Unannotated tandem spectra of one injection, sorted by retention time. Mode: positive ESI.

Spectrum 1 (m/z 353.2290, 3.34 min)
- 158.1160 <6>
- 163.0776 <8>
- 167.0733 <9>
- 168.0744 <6>
- 177.1077 <6>
- 209.1167 <6>
- 236.1491 <7>
- 291.1620 <8>
- 303.1628 <7>
- 336.2713 <6>
- 337.2019 <6>
- 351.1751 <27>
- 351.2123 <100>
- 353.2238 <53>

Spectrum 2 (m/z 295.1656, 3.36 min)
- 121.0428 <24>
- 145.0459 <5>
- 169.0499 <6>
- 190.1250 <5>
- 199.1013 <6>
- 202.1031 <6>
- 211.1409 <13>
- 259.1542 <8>
- 260.1589 <6>
- 277.1155 <5>
- 277.1554 <66>
- 278.1601 <8>
- 279.1245 <6>
- 295.1681 <100>

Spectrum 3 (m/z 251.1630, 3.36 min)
- 167.0700 <7>
- 173.1297 <8>
- 174.0819 <7>
- 175.1161 <13>
- 177.1200 <10>
- 181.0993 <11>
- 189.1326 <11>
- 198.1379 <11>
- 207.1422 <10>
- 207.1685 <7>
- 209.1359 <9>
- 233.1329 <8>
- 249.1406 <8>
- 251.1596 <100>

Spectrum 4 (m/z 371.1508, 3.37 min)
- 113.0626 <14>
- 124.0528 <13>
- 129.0578 <16>
- 161.0593 <23>
- 167.0715 <100>
- 181.0835 <16>
- 187.0724 <33>
- 192.0844 <16>
- 249.0984 <16>
- 261.0880 <18>
- 315.0963 <15>
- 321.1125 <21>
- 341.1317 <36>
- 369.2136 <38>

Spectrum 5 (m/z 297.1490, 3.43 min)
- 93.0742 <18>
- 149.1299 <17>
- 211.0773 <100>
- 212.0816 <30>
- 214.1711 <16>
- 220.1627 <16>
- 237.0940 <17>
- 239.2348 <20>
- 241.0845 <30>
- 257.2431 <34>
- 277.1998 <18>
- 279.1368 <84>
- 280.1465 <25>
- 295.1479 <62>

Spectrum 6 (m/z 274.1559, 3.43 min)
- 93.0710 <9>
- 111.0814 <16>
- 149.0980 <17>
- 162.1391 <11>
- 175.0453 <10>
- 175.1126 <12>
- 177.0867 <9>
- 187.1411 <15>
- 211.0701 <9>
- 225.0476 <9>
- 227.1321 <9>
- 257.1873 <11>
- 272.1555 <12>
- 274.1562 <100>

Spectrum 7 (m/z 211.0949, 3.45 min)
- 105.0354 <96>
- 109.1026 <49>
- 149.0600 <100>
- 150.0596 <50>
- 154.0893 <26>
- 156.0607 <38>
- 172.9998 <11>
- 193.1226 <24>
- 194.1832 <36>

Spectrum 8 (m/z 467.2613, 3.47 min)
- 95.0508 <11>
- 170.0657 <11>
- 229.0946 <11>
- 251.1216 <14>
- 253.1150 <12>
- 267.1509 <11>
- 345.2380 <10>
- 350.2018 <14>
- 351.1812 <20>
- 443.2637 <12>
- 448.2453 <10>
- 449.2381 <13>
- 465.2470 <61>
- 467.2636 <100>

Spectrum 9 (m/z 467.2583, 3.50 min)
- 99.0410 <12>
- 109.0692 <15>
- 121.0635 <11>
- 195.1162 <11>
- 222.0914 <11>
- 237.1501 <10>
- 251.1253 <15>
- 267.1569 <18>
- 351.1738 <22>
- 409.2202 <17>
- 426.2884 <11>
- 433.2208 <11>
- 465.2518 <46>
- 467.2626 <100>

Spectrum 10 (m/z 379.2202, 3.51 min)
- 93.0712 <19>
- 95.0535 <20>
- 101.0598 <18>
- 163.0844 <18>
- 179.1065 <25>
- 189.0415 <18>
- 209.1235 <19>
- 226.0912 <16>
- 263.1333 <17>
- 289.1929 <17>
- 293.1793 <22>
- 359.2452 <17>
- 377.1908 <39>
- 379.2179 <100>

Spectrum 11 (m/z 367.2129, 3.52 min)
- 99.0435 <33>
- 125.0638 <23>
- 141.0453 <23>
- 167.1023 <30>
- 225.1052 <29>
- 247.1647 <21>
- 291.1197 <25>
- 307.1853 <27>
- 331.1828 <21>
- 349.1981 <34>
- 350.2148 <21>
- 351.1859 <23>
- 365.1348 <66>
- 365.1894 <100>

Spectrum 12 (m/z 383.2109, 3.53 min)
- 113.0667 <43>
- 149.0571 <42>
- 165.0942 <42>
- 173.1295 <36>
- 179.0707 <46>
- 183.1082 <39>
- 223.1431 <39>
- 237.1379 <61>
- 290.2047 <59>
- 305.1188 <72>
- 340.2086 <43>
- 351.2245 <46>
- 365.1904 <69>
- 381.1838 <100>

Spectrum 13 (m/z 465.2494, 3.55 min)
- 103.0370 <14>
- 168.1055 <19>
- 181.0505 <16>
- 238.0972 <15>
- 251.1285 <36>
- 317.1465 <15>
- 322.1686 <15>
- 420.2847 <15>
- 445.2190 <16>
- 446.2182 <21>
- 448.2340 <18>
- 463.2594 <57>
- 463.3171 <22>
- 465.2483 <100>

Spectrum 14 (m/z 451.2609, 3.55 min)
- 99.0442 <8>
- 111.0454 <7>
- 124.0841 <7>
- 150.0994 <7>
- 195.1028 <10>
- 209.1133 <8>
- 251.1183 <13>
- 275.0534 <7>
- 295.1658 <8>
- 379.2076 <8>
- 433.2621 <11>
- 449.2299 <19>
- 449.2847 <8>
- 451.2654 <100>

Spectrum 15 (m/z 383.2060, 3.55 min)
- 95.0838 <23>
- 123.0827 <25>
- 158.0850 <24>
- 197.0823 <29>
- 215.1265 <24>
- 231.1812 <25>
- 257.1577 <23>
- 290.2065 <40>
- 305.1570 <30>
- 364.2157 <26>
- 367.2401 <34>
- 381.1870 <29>
- 381.2214 <100>
- 383.2100 <52>

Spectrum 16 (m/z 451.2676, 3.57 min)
- 165.0900 <8>
- 167.0708 <11>
- 227.1638 <8>
- 247.0804 <9>
- 275.2152 <8>
- 303.0912 <8>
- 307.1450 <12>
- 349.1956 <8>
- 390.2640 <8>
- 393.2210 <11>
- 405.1826 <8>
- 449.2076 <11>
- 449.2494 <32>
- 451.2672 <100>

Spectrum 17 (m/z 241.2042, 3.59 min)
- 118.0509 <21>
- 119.0842 <19>
- 123.1143 <77>
- 141.1447 <21>
- 149.0892 <13>
- 158.1356 <16>
- 163.1203 <16>
- 185.1198 <15>
- 187.1491 <29>
- 200.1706 <62>
- 203.1284 <12>
- 223.1511 <21>
- 223.2153 <16>
- 241.2075 <100>

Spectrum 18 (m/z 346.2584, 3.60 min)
- 109.0621 <17>
- 136.0848 <21>
- 176.0623 <18>
- 184.0754 <18>
- 189.1336 <24>
- 193.1516 <19>
- 215.1269 <21>
- 216.0977 <17>
- 222.0793 <17>
- 263.1470 <23>
- 282.0962 <17>
- 326.2328 <18>
- 327.2215 <25>
- 346.2631 <100>

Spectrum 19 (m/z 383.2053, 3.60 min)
- 103.0434 <31>
- 123.0419 <56>
- 133.0688 <26>
- 167.0662 <29>
- 183.1011 <34>
- 185.1309 <27>
- 215.1277 <43>
- 231.1032 <24>
- 308.2192 <27>
- 323.1630 <25>
- 346.2368 <36>
- 365.2451 <26>
- 381.2206 <54>
- 383.2081 <100>

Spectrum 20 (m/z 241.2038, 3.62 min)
- 84.0812 <19>
- 99.0424 <14>
- 123.1158 <32>
- 140.1328 <13>
- 167.0339 <16>
- 179.1404 <19>
- 183.9254 <14>
- 195.0361 <12>
- 198.0995 <18>
- 203.1265 <12>
- 223.1360 <20>
- 225.0420 <16>
- 233.0280 <15>
- 241.2006 <100>

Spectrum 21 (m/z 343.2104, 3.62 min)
- 93.0689 <47>
- 109.0312 <30>
- 163.0744 <100>
- 164.0864 <43>
- 177.0911 <36>
- 181.0506 <80>
- 221.1140 <33>
- 232.1825 <32>
- 249.1897 <31>
- 291.1933 <52>
- 309.1546 <34>
- 309.1938 <40>
- 325.2156 <43>
- 327.2219 <44>

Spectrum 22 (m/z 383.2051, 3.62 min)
- 80.0273 <42>
- 109.0606 <100>
- 123.0443 <78>
- 124.0462 <81>
- 181.1020 <50>
- 181.1218 <45>
- 239.0815 <50>
- 262.2118 <52>
- 287.1276 <49>
- 299.1304 <55>
- 321.1542 <43>
- 366.2539 <48>
- 381.1870 <56>
- 381.2264 <99>

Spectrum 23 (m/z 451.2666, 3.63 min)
- 148.0357 <8>
- 179.0258 <7>
- 181.1273 <7>
- 229.1467 <6>
- 248.1651 <7>
- 249.1581 <8>
- 291.1721 <8>
- 293.2151 <10>
- 302.2082 <11>
- 363.1895 <7>
- 397.2400 <8>
- 433.2777 <13>
- 449.2525 <19>
- 451.2630 <100>

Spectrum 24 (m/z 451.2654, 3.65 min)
- 133.0844 <7>
- 167.0710 <8>
- 173.0820 <8>
- 193.1201 <8>
- 212.0873 <7>
- 267.1582 <7>
- 270.0897 <7>
- 293.2036 <9>
- 349.1829 <7>
- 433.2630 <8>
- 434.2589 <9>
- 435.2691 <8>
- 449.2528 <31>
- 451.2642 <100>

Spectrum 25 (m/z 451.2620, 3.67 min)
- 89.0614 <11>
- 133.0850 <12>
- 177.1105 <16>
- 180.1307 <6>
- 183.0957 <6>
- 187.0700 <7>
- 251.1227 <7>
- 267.1590 <6>
- 283.1706 <11>
- 307.1841 <7>
- 415.2348 <7>
- 435.2728 <8>
- 449.2429 <20>
- 451.2632 <100>

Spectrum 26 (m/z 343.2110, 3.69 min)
- 85.0705 <30>
- 93.0691 <23>
- 115.0731 <23>
- 127.0751 <23>
- 133.1070 <20>
- 163.0777 <100>
- 164.0827 <34>
- 218.0864 <20>
- 223.1502 <24>
- 238.1494 <22>
- 308.2137 <35>
- 325.1327 <22>
- 326.1630 <21>
- 326.2415 <28>

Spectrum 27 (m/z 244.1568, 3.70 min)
- 96.0548 <20>
- 100.0757 <16>
- 107.0845 <15>
- 117.0533 <16>
- 154.0923 <15>
- 171.1189 <12>
- 172.1191 <16>
- 173.1295 <24>
- 191.1421 <34>
- 209.1161 <14>
- 209.1546 <33>
- 221.0339 <13>
- 227.1252 <100>
- 228.1351 <15>

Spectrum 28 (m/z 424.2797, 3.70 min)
- 87.0453 <18>
- 95.0842 <18>
- 99.0434 <17>
- 109.0636 <19>
- 133.0613 <18>
- 137.0920 <19>
- 143.1096 <17>
- 167.1095 <19>
- 183.1033 <26>
- 215.1286 <27>
- 233.0970 <20>
- 309.1389 <28>
- 422.2221 <21>
- 424.2806 <100>

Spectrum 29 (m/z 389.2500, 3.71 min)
- 105.0685 <2>
- 129.0886 <2>
- 189.0941 <3>
- 237.0953 <3>
- 245.1474 <2>
- 247.0893 <3>
- 261.2224 <2>
- 279.2399 <2>
- 339.1219 <3>
- 353.1885 <3>
- 353.2311 <3>
- 357.1397 <2>
- 369.1269 <3>
- 389.2495 <100>

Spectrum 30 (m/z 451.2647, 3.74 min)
- 197.1176 <6>
- 207.1002 <6>
- 209.0904 <7>
- 215.1278 <6>
- 219.1415 <8>
- 231.1356 <8>
- 240.1308 <6>
- 245.1392 <13>
- 292.0893 <11>
- 305.1686 <7>
- 335.1520 <8>
- 431.2338 <10>
- 449.2488 <40>
- 451.2646 <100>

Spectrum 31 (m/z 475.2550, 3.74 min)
- 131.0700 <14>
- 133.0844 <20>
- 134.0922 <19>
- 175.0909 <20>
- 177.1141 <48>
- 187.1149 <15>
- 205.0897 <21>
- 227.1273 <23>
- 229.1193 <14>
- 245.1417 <21>
- 265.1678 <15>
- 371.2257 <14>
- 415.2447 <15>
- 475.2561 <100>

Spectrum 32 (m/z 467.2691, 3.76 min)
- 93.0711 <12>
- 113.0652 <10>
- 123.0800 <15>
- 165.1189 <11>
- 187.1081 <9>
- 189.1644 <12>
- 223.1379 <11>
- 251.1731 <10>
- 267.1526 <12>
- 407.2401 <12>
- 422.2592 <11>
- 449.2726 <21>
- 465.2479 <29>
- 467.2724 <100>

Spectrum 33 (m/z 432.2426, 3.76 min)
- 101.0612 <20>
- 139.0509 <20>
- 151.0757 <28>
- 179.1059 <20>
- 227.1338 <18>
- 249.0608 <25>
- 275.1991 <25>
- 349.1506 <19>
- 395.2670 <28>
- 397.2602 <22>
- 414.2220 <22>
- 417.2156 <18>
- 417.2529 <42>
- 432.2469 <100>

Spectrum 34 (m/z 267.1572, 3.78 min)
- 100.0771 <25>
- 107.0460 <21>
- 117.0931 <24>
- 167.1039 <22>
- 173.0632 <20>
- 183.1036 <33>
- 188.1534 <25>
- 189.1261 <20>
- 207.1485 <31>
- 209.1126 <25>
- 250.1527 <26>
- 250.1781 <34>
- 251.1593 <35>
- 267.1549 <100>

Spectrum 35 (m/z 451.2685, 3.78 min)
- 105.0842 <7>
- 109.1012 <6>
- 111.0466 <8>
- 139.1196 <6>
- 261.1332 <7>
- 294.1754 <7>
- 402.0955 <6>
- 414.2507 <7>
- 422.2181 <7>
- 431.2319 <13>
- 432.2411 <9>
- 433.2661 <9>
- 449.2581 <27>
- 451.2745 <100>

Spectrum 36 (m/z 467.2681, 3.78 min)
- 85.0595 <31>
- 135.1285 <25>
- 163.1507 <28>
- 179.1481 <26>
- 184.1148 <26>
- 194.0929 <30>
- 199.1380 <26>
- 263.1688 <27>
- 281.1801 <33>
- 305.1966 <25>
- 347.1529 <26>
- 447.2787 <40>
- 450.2973 <27>
- 465.2642 <100>

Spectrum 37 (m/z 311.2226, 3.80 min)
- 127.1181 <34>
- 164.1098 <33>
- 169.1202 <30>
- 183.1033 <30>
- 193.1729 <25>
- 211.1656 <100>
- 257.1964 <24>
- 274.1814 <26>
- 275.1941 <99>
- 293.1994 <96>
- 293.2244 <83>
- 294.2071 <47>
- 295.1882 <48>
- 309.1883 <31>

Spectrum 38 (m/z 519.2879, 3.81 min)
- 89.0623 <66>
- 125.0967 <45>
- 133.0853 <100>
- 155.0920 <27>
- 171.1103 <26>
- 177.1120 <72>
- 179.0630 <28>
- 207.1836 <32>
- 216.1332 <27>
- 221.1397 <45>
- 273.0959 <28>
- 307.1508 <31>
- 314.1601 <27>
- 366.1277 <25>

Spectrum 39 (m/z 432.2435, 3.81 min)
- 175.0875 <36>
- 193.1227 <45>
- 205.0464 <37>
- 229.1550 <40>
- 233.0830 <40>
- 237.0773 <48>
- 237.1077 <36>
- 247.1336 <35>
- 277.1662 <43>
- 335.2258 <64>
- 395.2853 <59>
- 399.2120 <36>
- 412.2172 <38>
- 432.2482 <100>

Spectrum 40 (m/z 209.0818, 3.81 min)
- 109.0981 <28>
- 121.0610 <11>
- 133.0934 <39>
- 177.0510 <100>
- 178.0510 <29>
- 181.0620 <46>
- 190.1726 <30>
- 191.1323 <7>
- 193.1363 <22>
- 193.1464 <29>

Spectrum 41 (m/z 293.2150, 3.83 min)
- 95.0869 <36>
- 112.0335 <36>
- 140.1480 <35>
- 157.1152 <51>
- 189.1248 <40>
- 193.1535 <66>
- 209.1147 <100>
- 211.1772 <45>
- 212.1746 <36>
- 215.1062 <35>
- 227.0666 <39>
- 275.1424 <44>
- 275.2026 <84>
- 277.2141 <37>

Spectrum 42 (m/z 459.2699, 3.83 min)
- 154.1212 <25>
- 168.1172 <17>
- 181.1230 <19>
- 227.1287 <18>
- 228.1614 <21>
- 229.1616 <18>
- 247.1747 <17>
- 399.2581 <29>
- 416.2702 <100>
- 417.2798 <23>
- 423.2342 <20>
- 425.2450 <17>
- 441.2766 <19>
- 459.2761 <40>

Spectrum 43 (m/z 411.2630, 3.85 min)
- 95.0552 <37>
- 97.0640 <37>
- 143.1067 <63>
- 177.1072 <46>
- 189.0939 <41>
- 345.1394 <44>
- 346.1322 <36>
- 375.2448 <44>
- 377.2273 <45>
- 391.1826 <94>
- 393.2304 <40>
- 395.2081 <43>
- 409.1853 <100>
- 409.2413 <95>

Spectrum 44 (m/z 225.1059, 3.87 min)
- 93.0630 <81>
- 107.0723 <64>
- 109.0872 <79>
- 137.1014 <23>
- 160.9987 <42>
- 163.1193 <57>
- 183.1109 <100>
- 187.1537 <50>
- 207.1265 <58>
- 209.1332 <58>
- 212.9790 <47>

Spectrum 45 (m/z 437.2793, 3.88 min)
- 165.0862 <7>
- 167.1037 <11>
- 189.1259 <8>
- 193.1198 <7>
- 207.0598 <7>
- 359.2319 <11>
- 377.2343 <8>
- 417.2634 <8>
- 418.2480 <10>
- 419.2386 <9>
- 419.2846 <9>
- 435.2424 <32>
- 435.2838 <17>
- 437.2793 <100>

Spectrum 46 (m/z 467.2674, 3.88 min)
- 111.0784 <20>
- 121.0440 <18>
- 125.0407 <17>
- 215.1427 <19>
- 225.0760 <21>
- 252.1275 <20>
- 267.1356 <18>
- 277.1352 <17>
- 281.1374 <20>
- 448.2416 <30>
- 449.2456 <18>
- 465.2165 <50>
- 465.2557 <91>
- 467.2645 <100>

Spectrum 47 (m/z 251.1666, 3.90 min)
- 99.0465 <63>
- 115.0848 <88>
- 153.0966 <86>
- 169.1314 <100>
- 172.9425 <70>
- 189.1855 <29>
- 205.0740 <60>
- 205.1308 <37>
- 215.1527 <58>
- 217.1937 <73>
- 233.1239 <77>
- 233.1709 <79>
- 234.0735 <50>
- 234.1331 <52>

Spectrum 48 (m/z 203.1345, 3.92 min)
- 83.0911 <25>
- 97.1001 <69>
- 107.0944 <34>
- 125.0847 <100>
- 125.1059 <72>
- 139.0639 <33>
- 139.0803 <30>
- 153.0706 <24>
- 153.1112 <34>
- 157.1420 <25>
- 175.0897 <42>
- 184.1462 <41>
- 185.0965 <29>
- 189.1378 <33>

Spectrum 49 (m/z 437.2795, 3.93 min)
- 113.0584 <20>
- 143.1240 <21>
- 162.0471 <16>
- 167.1052 <18>
- 177.0541 <18>
- 179.1103 <17>
- 221.1472 <21>
- 256.1631 <20>
- 392.3047 <17>
- 417.2505 <23>
- 419.2903 <34>
- 431.1550 <17>
- 435.1868 <40>
- 435.2491 <100>

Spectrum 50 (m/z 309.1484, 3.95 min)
- 162.0684 <24>
- 163.1182 <18>
- 165.0854 <19>
- 217.1678 <17>
- 237.1209 <19>
- 244.1374 <19>
- 249.1682 <17>
- 251.1641 <18>
- 255.1782 <18>
- 267.0595 <25>
- 275.1955 <36>
- 291.1856 <45>
- 307.1712 <24>
- 309.1442 <100>

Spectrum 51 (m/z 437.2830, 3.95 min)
- 127.1072 <4>
- 149.0624 <4>
- 149.0942 <5>
- 175.1115 <5>
- 191.1419 <4>
- 207.0956 <5>
- 212.0984 <5>
- 417.2626 <11>
- 418.2444 <4>
- 419.2716 <8>
- 435.1727 <5>
- 435.2219 <19>
- 435.2761 <10>
- 437.2825 <100>

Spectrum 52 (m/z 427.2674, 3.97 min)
- 109.0665 <12>
- 123.0879 <8>
- 125.1017 <7>
- 143.1100 <7>
- 200.1437 <8>
- 210.0862 <6>
- 217.1305 <9>
- 230.1274 <7>
- 234.1014 <8>
- 243.1628 <6>
- 249.1627 <7>
- 335.2133 <10>
- 409.2578 <10>
- 427.2729 <100>

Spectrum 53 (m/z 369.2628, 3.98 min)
- 153.1352 <22>
- 157.1030 <23>
- 161.1385 <22>
- 245.1349 <27>
- 266.1839 <25>
- 269.1785 <36>
- 277.2155 <71>
- 319.1848 <26>
- 350.2080 <32>
- 351.2261 <22>
- 351.2574 <80>
- 352.2503 <38>
- 367.2043 <71>
- 369.2674 <100>

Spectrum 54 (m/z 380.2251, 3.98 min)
- 81.0688 <67>
- 101.0484 <47>
- 115.0769 <45>
- 139.0782 <41>
- 161.0605 <53>
- 211.1331 <43>
- 215.1898 <49>
- 233.1831 <41>
- 286.1945 <44>
- 308.2248 <52>
- 326.2260 <100>
- 347.1084 <45>
- 361.2425 <43>
- 362.2102 <43>

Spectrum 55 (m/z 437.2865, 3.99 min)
- 127.0678 <6>
- 156.0758 <9>
- 174.1038 <5>
- 191.1829 <6>
- 242.7411 <5>
- 249.1499 <7>
- 267.1532 <5>
- 279.1229 <5>
- 280.1980 <5>
- 299.1426 <5>
- 419.2660 <7>
- 419.2856 <7>
- 435.2664 <26>
- 437.2885 <100>

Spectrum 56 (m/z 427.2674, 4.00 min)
- 93.0708 <100>
- 119.0824 <77>
- 120.0861 <65>
- 166.0611 <53>
- 183.1452 <56>
- 193.1613 <53>
- 195.0945 <64>
- 197.1317 <56>
- 229.0684 <58>
- 245.2062 <65>
- 258.1494 <56>
- 409.2684 <52>
- 425.2087 <77>
- 425.2740 <76>

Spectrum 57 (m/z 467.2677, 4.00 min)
- 123.0465 <23>
- 127.0826 <23>
- 156.0795 <24>
- 166.0928 <24>
- 189.1382 <25>
- 197.1221 <23>
- 209.1300 <27>
- 211.1346 <29>
- 251.1238 <100>
- 261.1132 <23>
- 265.1547 <45>
- 429.2685 <24>
- 449.2740 <38>
- 465.2542 <75>

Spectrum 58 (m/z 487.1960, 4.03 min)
- 133.0641 <4>
- 177.0575 <9>
- 179.0681 <7>
- 249.1451 <6>
- 261.1072 <11>
- 325.1439 <100>
- 326.1416 <22>
- 485.2313 <5>

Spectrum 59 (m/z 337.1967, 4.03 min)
- 99.0452 <9>
- 161.0636 <14>
- 171.1219 <12>
- 173.1297 <12>
- 183.0452 <13>
- 205.0478 <10>
- 211.0769 <9>
- 212.2481 <15>
- 225.1060 <16>
- 241.0126 <9>
- 246.1412 <11>
- 295.1582 <13>
- 335.1897 <17>
- 337.1981 <100>

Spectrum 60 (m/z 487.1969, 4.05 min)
- 159.1277 <5>
- 177.0497 <10>
- 181.0501 <5>
- 191.0766 <10>
- 241.1044 <6>
- 259.1055 <7>
- 261.1065 <17>
- 315.1360 <5>
- 325.1400 <100>
- 326.1451 <23>
- 434.2196 <6>
- 451.2606 <6>
- 453.2109 <5>
- 485.2295 <16>

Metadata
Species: Homo sapiens
MS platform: maXis
Preparation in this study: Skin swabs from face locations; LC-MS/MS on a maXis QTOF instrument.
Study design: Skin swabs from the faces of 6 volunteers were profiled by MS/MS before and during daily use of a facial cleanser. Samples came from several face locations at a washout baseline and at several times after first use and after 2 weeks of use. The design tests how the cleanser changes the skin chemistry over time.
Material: facial skin swab
Time: day 1, 4 hours after first use
Treatment: Colgate facial cleanser
Dataset: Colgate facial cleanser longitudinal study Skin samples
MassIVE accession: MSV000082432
